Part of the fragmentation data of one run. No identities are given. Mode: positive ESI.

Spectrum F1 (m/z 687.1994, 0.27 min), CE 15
(112.897 21)
(147.066 49)
(207.032 27)
(221.088 32)
(222.084 28)
(223.086 46)
(266.997 39)
(267.999 35)
(283.042 23)
(341.015 100)
(342.014 20)
(342.022 41)
(343.009 30)
(343.018 70)
(344.016 31)
(356.067 22)
(431.086 50)
(432.091 25)

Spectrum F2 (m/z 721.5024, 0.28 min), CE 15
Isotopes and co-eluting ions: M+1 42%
(149.040 30)
(157.061 32)
(176.877 44)
(180.138 49)
(191.069 35)
(201.934 32)
(234.860 40)
(237.244 36)
(240.861 43)
(261.012 32)
(342.718 28)
(343.063 35)
(406.108 41)
(413.072 32)
(456.917 31)
(518.210 47)
(546.269 31)
(721.505 100)

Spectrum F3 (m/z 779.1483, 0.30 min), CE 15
(107.088 30)
(112.896 48)
(114.895 12)
(143.120 15)
(194.974 14)
(329.079 15)
(383.343 12)
(439.270 34)
(453.310 16)
(471.660 18)
(471.719 16)
(482.248 12)
(509.466 26)
(513.438 14)
(620.618 16)
(722.682 12)
(758.804 12)
(779.143 100)

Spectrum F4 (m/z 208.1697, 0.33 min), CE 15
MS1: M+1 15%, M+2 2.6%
(151.101 6)
(162.093 12)
(163.094 4)
(176.107 20)
(176.113 5)
(177.113 17)
(178.123 40)
(192.139 87)
(193.145 49)
(193.170 8)
(194.149 5)
(194.190 5)
(208.170 100)

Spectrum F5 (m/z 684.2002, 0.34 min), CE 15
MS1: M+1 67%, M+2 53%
(147.065 16)
(207.032 34)
(221.081 9)
(221.087 17)
(223.081 6)
(266.996 8)
(267.002 10)
(281.050 30)
(324.989 15)
(341.018 100)
(342.017 23)
(343.013 15)
(355.072 44)
(356.069 11)
(400.983 10)
(429.089 30)
(430.091 24)
(431.087 17)

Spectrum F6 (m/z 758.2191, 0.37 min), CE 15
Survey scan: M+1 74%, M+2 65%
(147.066 27)
(207.032 15)
(221.084 23)
(267.000 10)
(281.051 100)
(282.047 9)
(282.053 21)
(283.045 6)
(326.965 21)
(341.018 51)
(342.019 7)
(355.069 13)
(415.029 7)
(415.039 11)
(417.036 6)
(429.086 13)
(503.106 13)
(758.221 6)

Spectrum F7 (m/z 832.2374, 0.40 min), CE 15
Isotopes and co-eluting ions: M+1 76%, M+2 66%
(147.065 8)
(207.033 21)
(221.085 33)
(222.085 7)
(267.000 28)
(268.001 7)
(268.995 8)
(281.050 71)
(282.052 30)
(283.050 10)
(324.990 7)
(326.964 10)
(341.018 27)
(355.069 100)
(356.070 33)
(357.069 18)
(415.036 11)
(429.088 13)

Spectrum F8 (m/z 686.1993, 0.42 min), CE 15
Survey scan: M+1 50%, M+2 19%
(147.068 22)
(207.032 72)
(208.032 19)
(221.085 59)
(222.085 34)
(266.996 28)
(281.049 18)
(324.981 21)
(341.017 100)
(342.018 81)
(343.018 92)
(344.016 26)
(355.066 38)
(357.065 33)
(402.981 18)
(430.085 44)
(431.087 45)
(432.084 19)

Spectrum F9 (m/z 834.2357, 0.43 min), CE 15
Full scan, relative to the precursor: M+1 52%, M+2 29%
(147.066 41)
(208.034 18)
(221.085 53)
(221.090 24)
(222.083 26)
(223.083 36)
(268.000 20)
(281.047 54)
(281.053 89)
(282.044 18)
(282.054 45)
(283.048 35)
(341.018 36)
(343.020 24)
(355.068 100)
(356.072 60)
(357.068 35)
(834.242 22)

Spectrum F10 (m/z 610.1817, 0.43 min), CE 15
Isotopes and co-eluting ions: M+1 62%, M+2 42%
(147.064 22)
(147.068 19)
(221.085 42)
(222.085 8)
(266.999 55)
(267.996 10)
(268.998 7)
(281.045 24)
(281.053 31)
(282.053 12)
(326.966 12)
(355.069 100)
(356.066 13)
(356.075 21)
(357.066 15)
(400.981 18)
(415.040 7)
(610.180 7)

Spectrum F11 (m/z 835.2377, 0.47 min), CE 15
(147.065 26)
(207.030 16)
(221.084 33)
(222.085 20)
(231.895 23)
(281.052 52)
(282.050 44)
(283.044 23)
(283.053 19)
(341.013 16)
(342.021 19)
(355.061 27)
(355.072 100)
(356.065 33)
(356.076 34)
(357.066 89)
(358.066 18)
(835.242 24)

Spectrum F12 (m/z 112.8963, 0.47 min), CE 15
(108.331 100)

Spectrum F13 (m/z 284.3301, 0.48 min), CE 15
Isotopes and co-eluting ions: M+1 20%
(129.073 3)
(152.010 4)
(153.069 3)
(173.991 20)
(174.089 3)
(175.021 3)
(177.115 3)
(182.062 4)
(184.992 39)
(186.080 2)
(192.979 4)
(196.115 4)
(206.094 3)
(212.090 3)
(240.239 4)
(250.966 5)
(272.195 3)
(284.331 100)

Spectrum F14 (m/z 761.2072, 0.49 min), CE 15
(147.066 20)
(148.067 12)
(207.033 13)
(208.032 10)
(221.083 46)
(267.002 12)
(281.049 100)
(282.053 32)
(283.039 15)
(283.046 51)
(283.053 20)
(326.967 14)
(328.963 36)
(341.014 19)
(343.012 13)
(355.073 10)
(431.083 20)
(761.215 15)

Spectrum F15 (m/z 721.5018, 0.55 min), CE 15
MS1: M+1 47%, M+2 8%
(112.896 59)
(129.054 35)
(144.930 41)
(155.019 57)
(176.877 45)
(257.223 35)
(344.730 53)
(378.091 43)
(383.126 35)
(387.294 51)
(392.235 78)
(479.226 45)
(483.163 42)
(517.989 43)
(538.435 37)
(567.502 36)
(721.492 100)
(721.510 49)

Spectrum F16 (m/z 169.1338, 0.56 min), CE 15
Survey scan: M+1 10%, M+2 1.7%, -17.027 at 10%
(100.078 53)
(124.110 45)
(133.099 55)
(136.117 50)
(143.085 87)
(153.106 50)
(169.133 100)

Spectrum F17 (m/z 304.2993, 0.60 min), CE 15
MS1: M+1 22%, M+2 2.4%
(102.026 4)
(183.849 4)
(212.238 90)
(213.237 7)
(213.243 17)
(239.811 4)
(250.964 4)
(289.156 5)
(304.299 100)

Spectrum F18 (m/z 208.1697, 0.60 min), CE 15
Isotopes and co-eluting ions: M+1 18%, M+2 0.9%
(104.880 12)
(151.099 6)
(162.091 10)
(176.108 8)
(177.114 4)
(178.122 35)
(179.123 4)
(179.131 4)
(192.138 88)
(193.143 33)
(193.149 19)
(208.170 100)

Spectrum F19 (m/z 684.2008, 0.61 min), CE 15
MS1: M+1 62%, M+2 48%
(147.067 24)
(207.030 27)
(207.035 19)
(208.032 10)
(221.087 28)
(266.998 27)
(281.049 27)
(324.987 14)
(341.018 100)
(342.017 36)
(343.016 12)
(355.067 28)
(355.077 11)
(356.068 18)
(400.987 21)
(429.085 61)
(430.089 20)
(431.087 17)

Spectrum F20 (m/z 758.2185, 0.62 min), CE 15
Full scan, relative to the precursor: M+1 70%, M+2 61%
(147.066 21)
(207.034 21)
(221.084 31)
(266.999 10)
(281.051 100)
(282.052 31)
(283.049 16)
(326.966 17)
(341.019 50)
(342.019 11)
(355.069 17)
(415.035 20)
(429.080 9)
(429.091 18)
(430.092 6)
(503.109 20)
(504.107 8)
(758.218 12)

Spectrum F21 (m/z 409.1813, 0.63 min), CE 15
(111.935 100)
(124.113 41)
(135.058 34)
(158.103 59)
(169.130 34)
(193.164 29)
(228.173 26)
(231.097 64)
(254.921 27)
(260.103 27)
(268.193 33)
(268.267 38)
(299.122 27)
(309.186 74)
(310.274 49)
(317.299 26)
(326.942 38)
(351.253 30)

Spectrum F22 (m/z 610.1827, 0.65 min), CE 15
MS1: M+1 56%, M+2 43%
(147.066 33)
(149.046 12)
(221.084 48)
(222.083 7)
(265.061 9)
(267.000 78)
(268.000 12)
(268.996 11)
(281.050 48)
(282.048 8)
(282.055 9)
(326.964 10)
(355.070 100)
(356.067 19)
(356.076 18)
(357.068 10)
(400.987 23)
(401.984 11)

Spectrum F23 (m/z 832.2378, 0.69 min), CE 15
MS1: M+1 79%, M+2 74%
(147.066 13)
(207.032 21)
(221.084 34)
(222.086 12)
(266.998 35)
(281.050 46)
(281.056 23)
(282.051 18)
(283.049 11)
(341.019 25)
(342.013 9)
(355.069 100)
(356.069 29)
(357.065 13)
(400.982 8)
(415.038 11)
(503.102 9)
(832.245 11)

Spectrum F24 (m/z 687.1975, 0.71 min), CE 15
(112.895 29)
(147.064 38)
(207.031 45)
(209.029 34)
(221.086 54)
(222.086 37)
(223.082 29)
(266.998 34)
(267.999 25)
(269.002 31)
(341.019 63)
(342.014 32)
(342.022 40)
(343.014 100)
(344.012 24)
(357.064 27)
(358.065 23)
(431.085 36)

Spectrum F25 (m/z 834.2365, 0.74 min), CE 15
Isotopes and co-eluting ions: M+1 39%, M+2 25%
(147.068 29)
(207.032 48)
(221.084 55)
(266.998 33)
(267.998 21)
(281.049 100)
(282.052 50)
(283.046 32)
(326.965 24)
(341.016 45)
(355.068 99)
(356.068 55)
(356.077 23)
(357.066 58)
(415.037 22)
(431.086 17)
(635.366 17)
(834.244 18)

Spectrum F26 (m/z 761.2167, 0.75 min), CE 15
(147.066 29)
(149.062 25)
(207.031 38)
(221.082 34)
(268.993 33)
(281.050 100)
(282.047 24)
(282.054 79)
(283.043 27)
(283.048 63)
(328.961 33)
(341.017 46)
(343.009 25)
(343.018 31)
(356.070 23)
(504.109 29)
(505.093 23)
(761.211 37)

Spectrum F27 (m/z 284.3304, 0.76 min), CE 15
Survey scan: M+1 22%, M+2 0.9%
(104.932 91)
(109.065 4)
(181.089 4)
(181.107 4)
(192.978 4)
(202.085 5)
(227.221 5)
(240.230 5)
(250.969 4)
(284.331 100)

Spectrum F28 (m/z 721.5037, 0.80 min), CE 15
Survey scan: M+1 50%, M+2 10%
(112.898 19)
(131.989 45)
(165.163 14)
(166.963 17)
(167.053 56)
(193.828 100)
(213.855 15)
(228.204 17)
(228.237 19)
(244.171 16)
(289.770 14)
(392.177 15)
(424.452 24)
(456.365 20)
(549.831 15)
(687.410 15)
(696.395 14)
(721.504 53)

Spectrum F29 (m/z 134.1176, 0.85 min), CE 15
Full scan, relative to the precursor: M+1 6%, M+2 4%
(107.068 79)
(134.117 100)

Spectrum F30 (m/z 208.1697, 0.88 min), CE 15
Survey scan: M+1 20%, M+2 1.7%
(118.068 5)
(122.060 6)
(149.086 7)
(162.090 12)
(162.096 6)
(165.115 6)
(176.108 10)
(177.114 23)
(178.124 34)
(192.139 100)
(193.145 44)
(193.170 6)
(208.170 89)

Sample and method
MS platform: Waters SYNAPT G2-S
